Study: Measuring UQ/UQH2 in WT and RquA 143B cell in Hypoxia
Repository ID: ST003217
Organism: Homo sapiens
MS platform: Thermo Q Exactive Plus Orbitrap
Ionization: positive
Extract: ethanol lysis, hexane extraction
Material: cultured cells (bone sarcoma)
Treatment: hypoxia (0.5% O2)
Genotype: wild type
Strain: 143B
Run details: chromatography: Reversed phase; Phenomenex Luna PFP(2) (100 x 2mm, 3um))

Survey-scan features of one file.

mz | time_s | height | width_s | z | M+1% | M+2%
842.595 | 42 | 4.9e4 | 5 | - | - | -
628.018 | 42 | 4.5e4 | 1 | - | - | -
873.017 | 42 | 4.3e4 | 2 | - | - | -
641.943 | 43 | 1.5e5 | 1 | 1 | 16 | 40
709.931 | 43 | 1.5e5 | 1 | 1 | 15 | 42
845.907 | 43 | 1.2e5 | 1 | - | - | -
913.895 | 43 | 1.0e5 | 2 | - | - | -
617.979 | 43 | 9.7e4 | 1 | - | - | -
981.886 | 43 | 9.5e4 | 2 | - | - | -
905.517 | 43 | 9.3e4 | 1 | - | - | -
685.968 | 43 | 8.9e4 | 1 | - | - | -
847.901 | 43 | 6.2e4 | 1 | - | - | -
753.957 | 43 | 5.8e4 | 3 | - | - | -
856.934 | 43 | 5.8e4 | 1 | - | - | -
637.969 | 43 | 5.8e4 | 3 | - | - | -
933.544 | 43 | 5.1e4 | 3 | - | - | -
779.918 | 43 | 5.0e4 | 2 | - | - | -
656.990 | 43 | 4.7e4 | 1 | - | - | -
665.922 | 43 | 3.9e4 | 1 | - | - | -
632.633 | 43 | 8.0e4 | 1 | - | - | -
604.609 | 43 | 6.2e4 | 1 | - | - | -
602.881 | 43 | 4.1e4 | 3 | - | - | -
773.940 | 43 | 3.8e4 | 2 | - | - | -
991.922 | 43 | 1.8e5 | 2 | - | - | -
607.964 | 43 | 1.1e5 | 3 | - | - | -
616.810 | 43 | 1.1e5 | 6 | - | - | -
675.952 | 43 | 9.4e4 | 3 | - | - | -
684.802 | 43 | 9.0e4 | 6 | - | - | -
720.949 | 43 | 6.7e4 | 2 | - | - | -
947.897 | 43 | 5.6e4 | 2 | - | - | -
705.964 | 43 | 4.8e4 | 2 | - | - | -
670.871 | 43 | 4.3e4 | 2 | - | - | -
874.826 | 43 | 4.2e4 | 2 | - | - | -
686.804 | 43 | 3.8e4 | 1 | - | - | -
881.885 | 44 | 7.3e4 | 2 | - | - | -
915.883 | 44 | 7.0e4 | 2 | - | - | -
930.798 | 44 | 4.6e4 | 2 | - | - | -
889.925 | 44 | 4.6e4 | 1 | - | - | -
862.496 | 44 | 8.1e4 | 7 | - | - | -
743.940 | 44 | 8.1e4 | 3 | - | - | -
